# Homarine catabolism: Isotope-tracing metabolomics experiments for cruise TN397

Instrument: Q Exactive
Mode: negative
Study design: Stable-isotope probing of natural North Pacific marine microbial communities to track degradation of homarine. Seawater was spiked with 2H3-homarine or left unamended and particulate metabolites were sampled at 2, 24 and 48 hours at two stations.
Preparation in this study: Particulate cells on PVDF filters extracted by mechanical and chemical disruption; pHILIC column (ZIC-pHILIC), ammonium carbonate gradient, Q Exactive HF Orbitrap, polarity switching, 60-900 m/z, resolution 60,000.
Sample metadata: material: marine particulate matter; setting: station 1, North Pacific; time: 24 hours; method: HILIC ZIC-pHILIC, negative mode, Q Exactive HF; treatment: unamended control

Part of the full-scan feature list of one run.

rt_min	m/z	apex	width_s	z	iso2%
5.89	228.070	5.7e4	18	-	-
5.89	215.093	5.3e4	23	-	-
5.89	116.933	5.1e4	46	-	-
5.89	189.089	4.3e4	11	-	-
5.90	80.024	7.8e4	23	-	-
5.90	179.057	7.7e4	13	-	-
5.90	97.003	5.6e4	5	-	-
5.90	132.019	5.5e4	16	-	-
5.92	235.954	6.2e4	16	-	-
5.93	108.019	2.9e5	22	-	-
5.93	98.966	2.6e5	5	-	-
5.93	213.089	1.2e5	20	-	-
5.93	158.054	5.4e4	8	-	-
5.93	96.019	5.3e4	17	-	-
5.93	88.047	5.2e4	10	-	-
5.95	117.020	9.2e4	21	-	-
5.95	176.082	6.7e4	22	-	-
5.95	100.003	6.5e4	12	-	-
5.95	137.054	5.8e4	9	-	-
5.95	169.051	5.6e4	12	-	-
5.95	109.941	5.5e4	13	-	-
5.95	126.030	4.2e4	24	-	-
5.96	99.044	4.1e4	14	-	-
5.98	61.005	6.6e4	6	-	-
5.98	205.073	5.1e4	7	-	-
5.99	61.017	3.9e5	11	-	-
6.01	61.002	1.6e5	6	-	-
6.01	117.091	4.6e4	6	-	-
6.02	98.966	2.7e5	5	-	-
6.02	256.236	1.4e5	28	-	-
6.02	152.038	8.4e4	18	-	-
6.02	131.043	5.6e4	21	-	-
6.02	227.105	5.3e4	17	-	-
6.02	170.046	5.0e4	14	-	-
6.02	108.032	5.0e4	16	-	-
6.04	160.062	1.7e5	5	-	-
6.04	61.036	9.8e4	16	-	-
6.04	149.054	7.4e4	20	-	-
6.04	83.043	6.1e4	22	-	-
6.04	151.050	5.1e4	11	-	-
6.04	181.051	4.0e4	5	-	-
6.05	235.121	9.9e4	38	-	-
6.05	178.062	7.9e4	12	-	-
6.05	193.073	5.6e4	22	-	-
6.05	164.057	5.5e4	7	-	-
6.05	159.030	5.1e4	17	-	-
6.05	88.047	4.1e4	10	-	-
6.05	215.010	4.0e4	5	-	-
6.07	140.985	1.5e5	34	-	-
6.07	61.027	9.9e4	4	-	-
6.07	147.030	5.6e4	6	-	-
6.07	191.057	4.6e4	5	-	-
6.08	110.071	7.5e4	14	-	-
6.08	112.014	5.0e4	25	-	-
6.08	154.061	5.0e4	6	-	-
6.08	243.100	4.6e4	12	-	-
6.10	98.966	2.1e5	5	-	-
6.10	94.037	4.8e4	13	-	-
6.13	237.124	3.7e5	275	-	-
6.14	180.077	4.5e4	11	-	-
6.17	165.041	4.3e4	5	-	-
6.19	336.328	5.7e4	19	-	-
6.19	221.154	4.8e4	33	-	-
6.21	91.039	2.7e5	16	-	-
6.25	61.115	3.6e5	27	-	-
6.25	137.940	3.2e5	303	-	-
6.25	98.966	2.8e5	9	-	-
6.25	61.998	1.6e5	94	-	-
6.25	239.140	8.1e4	29	-	-
6.25	129.055	7.8e4	56	-	-
6.25	235.953	7.4e4	5	-	-
6.25	171.102	5.1e4	7	-	-
6.27	77.968	5.5e4	18	-	-
6.28	154.947	9.1e4	17	-	-
6.28	238.128	6.5e4	23	-	-
6.28	109.941	4.3e4	9	-	-
6.31	213.089	8.9e4	5	-	-
6.31	132.039	5.7e4	9	-	-
6.33	172.007	1.9e5	19	-	-
6.33	61.043	5.4e4	7	-	-
6.34	61.001	3.3e5	11	-	-
6.36	146.071	3.8e5	4	-	-
6.36	98.955	3.7e5	7	-	-
6.36	133.040	3.6e5	4	-	-
6.36	160.062	3.5e5	7	-	-
6.36	144.056	3.5e5	15	-	-
6.36	119.024	3.3e5	4	-	-
6.36	189.078	3.2e5	9	-	-
6.36	162.078	3.0e5	4	-	-
6.36	116.024	3.0e5	21	-	-
6.36	202.073	3.0e5	4	-	-
6.36	178.061	3.0e5	7	-	-
6.36	179.057	2.9e5	8	-	-
6.36	216.089	2.9e5	4	-	-
6.36	160.051	2.9e5	4	-	-
6.36	111.019	2.9e5	21	-	-
6.36	161.046	2.9e5	4	-	-
6.36	148.062	2.6e5	4	-	-
6.36	190.073	2.5e5	12	-	-
6.36	161.082	2.5e5	7	-	-
6.36	98.024	2.5e5	14	-	-
6.36	125.035	2.5e5	8	-	-
6.36	174.078	2.4e5	4	-	-
6.36	165.077	2.4e5	4	-	-
6.36	184.062	2.4e5	4	-	-
6.36	158.046	2.3e5	4	-	-
6.36	146.035	2.2e5	6	-	-
6.36	191.093	2.1e5	7	-	-
6.36	98.035	2.1e5	8	-	-
6.36	151.062	2.1e5	7	-	-
6.36	187.062	2.0e5	7	-	-
6.36	185.083	2.0e5	12	-	-
6.36	123.067	2.0e5	10	-	-
6.36	113.035	2.0e5	80	-	-
6.36	139.050	2.0e5	4	-	-
6.36	204.089	1.9e5	8	-	-
6.36	117.020	1.9e5	8	-	-
6.36	173.046	1.9e5	8	-	-
6.36	112.051	1.8e5	7	-	-
6.36	215.105	1.8e5	6	-	-
6.36	154.061	1.8e5	7	-	-
6.36	174.067	1.7e5	4	-	-
6.36	84.027	1.7e5	7	-	-
6.36	178.073	1.7e5	3	-	-
6.36	151.050	1.7e5	4	-	-
6.36	156.056	1.7e5	20	-	-
6.36	188.057	1.6e5	4	-	-
6.36	241.084	1.6e5	7	-	-
6.36	201.078	1.6e5	4	-	-
6.36	166.062	1.6e5	7	-	-
6.36	95.060	1.6e5	12	-	-
6.36	123.019	1.6e5	9	-	-
6.36	127.050	1.5e5	4	-	-
6.36	122.071	1.5e5	4	-	-
6.36	139.061	1.5e5	8	-	-
6.36	110.071	1.5e5	7	-	-
6.36	138.030	1.5e5	7	-	-
6.36	158.072	1.4e5	15	-	-
6.36	164.046	1.4e5	8	-	-
6.36	193.073	1.4e5	9	-	-
6.36	199.073	1.4e5	5	-	-
6.36	230.105	1.4e5	8	-	-
6.36	213.089	1.4e5	9	-	-
6.36	180.077	1.3e5	6	-	-
6.36	152.046	1.3e5	7	-	-
6.36	142.040	1.3e5	12	-	-
6.36	164.082	1.3e5	17	-	-
6.36	155.035	1.3e5	9	-	-
6.36	93.020	1.3e5	7	-	-
6.36	96.008	1.2e5	19	-	-
6.36	150.030	1.2e5	14	-	-
6.36	176.094	1.2e5	6	-	-
6.36	97.051	1.2e5	7	-	-
6.36	114.019	1.2e5	37	-	-
6.36	143.035	1.2e5	9	-	-
6.36	205.073	1.2e5	8	-	-
6.36	218.105	1.2e5	8	-	-
6.36	110.024	1.2e5	19	-	-
6.36	125.071	1.1e5	14	-	-
6.36	146.046	1.1e5	15	-	-
6.36	228.089	1.1e5	11	-	-
6.36	176.082	1.1e5	9	-	-
6.36	108.032	1.1e5	11	-	-
6.36	141.066	1.1e5	10	-	-
6.36	164.057	1.0e5	7	-	-
6.36	223.073	1.0e5	14	-	-
6.36	135.019	9.7e4	8	-	-
6.36	196.062	9.6e4	12	-	-
6.36	200.057	9.5e4	15	-	-
6.36	115.029	9.3e4	14	-	-
6.36	191.057	9.2e4	23	-	-
6.36	227.105	8.4e4	9	-	-
6.36	214.109	8.2e4	9	-	-
6.36	96.044	8.2e4	19	-	-
6.36	242.105	7.7e4	7	-	-
6.36	229.084	7.0e4	18	-	-
6.36	237.089	6.9e4	21	-	-
6.36	158.035	6.5e4	25	-	-
6.36	169.051	6.5e4	15	-	-
6.36	112.014	6.0e4	7	-	-
6.36	197.083	5.1e4	11	-	-
6.38	84.019	2.9e5	9	-	-
6.38	149.082	1.7e5	8	-	-
6.38	85.040	1.2e5	19	-	-
6.38	119.048	9.2e4	19	-	-
6.38	61.037	7.9e4	13	-	-
6.38	123.030	7.4e4	7	-	-
6.38	293.176	6.4e4	32	-	-
6.38	116.034	5.4e4	7	-	-
6.38	125.046	5.3e4	12	-	-
6.41	98.966	2.9e5	7	-	-
6.41	199.170	6.3e4	43	-	-
6.41	308.048	5.5e4	51	-	-
6.41	115.003	5.2e4	17	-	-
6.41	88.047	5.0e4	21	-	-
6.42	121.040	4.0e5	14	-	-
6.42	173.083	3.9e5	12	-	-
6.42	200.094	3.2e5	4	-	-
6.42	225.089	2.8e5	4	-	-
6.42	94.040	2.6e5	4	-	-
6.42	198.078	2.6e5	9	-	-
6.42	112.040	2.5e5	7	-	-
6.42	140.046	2.4e5	7	-	-
6.42	104.024	2.1e5	7	-	-
6.42	135.030	2.0e5	13	-	-
6.42	201.089	2.0e5	7	-	-
6.42	137.035	2.0e5	16	-	-
6.42	137.046	1.8e5	9	-	-
6.42	109.051	1.7e5	9	-	-
6.42	126.066	1.6e5	7	-	-
6.42	99.055	1.6e5	10	-	-
6.42	94.003	1.5e5	7	-	-
6.42	211.073	1.5e5	10	-	-
6.42	80.024	1.4e5	8	-	-
6.42	203.093	1.4e5	11	-	-
6.42	210.078	1.3e5	13	-	-
6.42	119.035	1.3e5	8	-	-
6.42	243.100	1.3e5	8	-	-
6.42	101.035	1.3e5	7	-	-
6.42	187.073	1.1e5	11	-	-
6.42	152.082	1.1e5	8	-	-
6.42	115.050	1.1e5	19	-	-
6.42	121.059	1.1e5	12	-	-
6.42	137.054	1.0e5	8	-	-
6.42	137.071	9.5e4	15	-	-
6.42	176.057	9.1e4	27	-	-
6.42	189.089	8.5e4	9	-	-
6.42	149.054	8.1e4	10	-	-
6.42	255.100	8.0e4	12	-	-
6.42	114.055	7.3e4	14	-	-
6.42	165.041	7.1e4	8	-	-
6.42	100.003	6.8e4	16	-	-
6.42	162.030	6.2e4	9	-	-
6.42	181.051	5.9e4	8	-	-
6.42	151.070	5.6e4	7	-	-
6.44	93.008	3.5e5	15	-	-
6.44	119.060	1.6e5	15	-	-
6.44	214.080	1.1e5	7	-	-
6.45	336.328	6.0e4	18	-	-
6.48	61.036	1.2e5	53	-	-
6.48	226.911	5.5e4	17	-	-
6.48	107.049	4.0e4	6	-	-
6.51	61.003	1.4e5	10	-	-
6.53	221.154	7.5e4	5	-	-
6.53	80.011	7.0e4	63	-	-
6.54	214.080	8.8e4	28	-	-
6.54	117.055	5.7e4	19	-	-
6.56	96.019	7.5e4	19	-	-
6.56	169.051	7.5e4	31	-	-
6.59	179.057	2.2e5	3	-	-
6.59	215.105	9.7e4	12	-	-
6.59	126.066	9.5e4	8	-	-
6.59	68.024	6.7e4	6	-	-
6.59	230.105	5.6e4	9	-	-
6.59	119.043	5.1e4	7	-	-
6.59	147.055	5.0e4	16	-	-
6.59	227.069	4.1e4	9	-	-
6.62	98.966	2.5e5	9	-	-
6.62	131.043	4.5e4	25	-	-
6.64	196.062	5.9e4	8	-	-
6.65	94.037	4.3e4	15	-	-
6.67	213.089	9.1e4	11	-	-
6.67	132.019	5.7e4	10	-	-
6.67	115.006	5.5e4	65	-	-
6.67	229.084	5.1e4	8	-	-
6.67	117.091	4.9e4	8	-	-
6.68	248.766	4.9e4	6	-	-
6.71	88.987	6.6e4	60	-	-
6.74	235.953	4.1e4	9	-	-
6.74	151.039	4.0e4	9	-	-
6.77	151.062	1.5e5	10	-	-
6.77	213.089	1.2e5	5	-	-
6.77	112.040	1.1e5	11	-	-
6.77	112.051	1.1e5	10	-	-
6.77	61.005	9.8e4	11	-	-
6.77	228.089	9.3e4	13	-	-
6.77	210.078	9.0e4	14	-	-
6.77	114.935	7.6e4	20	-	-
6.77	93.019	6.3e4	11	-	-
6.77	207.088	5.3e4	7	-	-
6.77	149.054	5.1e4	13	-	-
6.79	61.037	8.4e4	12	-	-
6.79	99.044	4.2e4	5	-	-
6.80	199.170	4.8e4	13	-	-
6.82	114.055	5.7e4	25	-	-
6.82	123.038	4.6e4	6	-	-
6.82	96.019	4.5e4	13	-	-
6.82	206.068	4.0e4	8	-	-
6.83	79.029	7.7e4	25	-	-
6.83	119.035	4.8e4	20	-	-
6.85	134.071	2.7e5	9	-	-
6.85	84.019	2.2e5	9	-	-
6.85	225.089	2.0e5	5	-	-
6.85	213.089	1.2e5	5	-	-
6.85	180.077	8.4e4	8	-	-
6.85	79.956	6.4e4	22	-	-
6.85	112.014	5.6e4	16	-	-
6.85	176.046	5.0e4	8	-	-
6.86	159.067	4.0e5	9	-	-
6.86	157.051	3.9e5	12	-	-
6.86	97.040	3.8e5	14	-	-
6.86	108.056	3.8e5	10	-	-
6.86	90.009	3.3e5	19	-	-
6.86	186.078	3.1e5	10	-	-
6.86	162.067	2.9e5	10	-	-
6.86	177.078	2.9e5	5	-	-
6.86	146.071	2.8e5	10	-	-
6.86	173.083	2.7e5	10	-	-
6.86	160.062	2.6e5	5	-	-
6.86	149.046	2.5e5	9	-	-
6.86	121.040	2.4e5	13	-	-
6.86	161.046	2.1e5	10	-	-
6.86	198.078	2.0e5	9	-	-
6.86	135.055	2.0e5	8	-	-
6.86	202.073	2.0e5	8	-	-
6.86	200.094	1.8e5	11	-	-
6.86	119.024	1.8e5	12	-	-
6.86	178.062	1.6e5	6	-	-
6.86	125.035	1.6e5	10	-	-
6.86	133.040	1.6e5	9	-	-
6.86	216.089	1.6e5	10	-	-
6.86	191.093	1.6e5	5	-	-
6.86	120.019	1.5e5	6	-	-
6.86	158.046	1.5e5	10	-	-
6.86	94.040	1.5e5	10	-	-
6.86	179.057	1.5e5	11	-	-
6.86	104.024	1.5e5	5	-	-
6.86	160.051	1.4e5	16	-	-
6.86	204.089	1.3e5	12	-	-
6.86	173.046	1.2e5	9	-	-
6.86	215.105	1.2e5	7	-	-
6.86	165.077	1.1e5	9	-	-
6.86	152.046	1.1e5	11	-	-
6.86	188.057	1.1e5	6	-	-
6.86	201.078	1.0e5	10	-	-
6.86	117.020	1.0e5	5	-	-
6.86	123.019	9.9e4	8	-	-
6.86	154.061	9.8e4	6	-	-
6.86	193.073	9.6e4	10	-	-
6.86	201.089	9.3e4	11	-	-
6.86	196.062	9.3e4	6	-	-
6.86	218.104	9.0e4	9	-	-
6.86	93.045	8.6e4	8	-	-
6.86	119.048	8.2e4	6	-	-
6.86	155.035	6.8e4	10	-	-
6.86	178.073	6.7e4	9	-	-
6.86	68.024	6.5e4	32	-	-
6.86	141.066	5.8e4	10	-	-
6.86	143.035	5.6e4	32	-	-
6.86	229.084	5.6e4	10	-	-
6.86	96.044	5.4e4	16	-	-
6.86	165.041	4.4e4	9	-	-
6.86	131.043	4.3e4	11	-	-
6.86	134.059	4.0e4	5	-	-
6.88	174.078	2.0e5	11	-	-
6.88	176.082	9.0e4	13	-	-
6.88	99.055	8.7e4	17	-	-
6.88	150.030	7.7e4	21	-	-
6.88	126.030	6.8e4	25	-	-
6.88	134.054	5.9e4	11	-	-
6.88	146.046	5.8e4	8	-	-
6.88	125.071	5.5e4	32	-	-
6.88	125.046	4.6e4	10	-	-
6.93	98.966	2.4e5	10	-	-
6.93	116.034	5.5e4	10	-	-
6.93	97.003	4.3e4	5	-	-
6.94	159.029	1.2e5	15	-	-
6.94	61.027	8.9e4	16	-	-
6.94	337.906	4.6e4	8	-	-
6.96	61.043	5.4e4	16	-	-
6.97	76.987	3.1e5	14	-	-
6.97	211.912	4.1e4	5	-	-
6.99	99.044	4.9e4	5	-	-
7.00	130.086	2.3e5	12	-	-
7.00	107.037	7.9e4	10	-	-
7.00	152.034	4.9e4	8	-	-
7.02	188.093	7.4e4	58	-	-
7.02	194.905	6.2e4	32	-	-
7.02	308.048	4.8e4	13	-	-
7.05	214.080	9.1e4	29	-	-
7.05	176.082	4.4e4	8	-	-
7.06	98.966	2.5e5	4	-	-
7.06	135.030	1.2e5	30	-	-
7.06	109.051	7.2e4	39	-	-
7.06	115.014	4.4e4	18	-	-
7.08	117.019	5.9e4	16	-	-
7.08	115.003	4.5e4	8	-	-
7.09	129.038	1.2e5	17	-	-
7.09	179.057	6.6e4	10	-	-
7.09	77.968	5.9e4	44	-	-
7.09	302.001	5.5e4	11	-	-
7.09	103.039	4.1e4	4	-	-
7.09	226.907	4.1e4	6	-	-
7.11	139.937	4.2e4	8	-	-
7.12	214.081	9.7e4	17	-	-
7.12	293.176	5.9e4	37	-	-
7.12	112.014	5.2e4	13	-	-
7.12	147.030	5.1e4	6	-	-
7.18	61.043	5.4e4	26	-	-
7.18	109.941	4.3e4	19	-	-
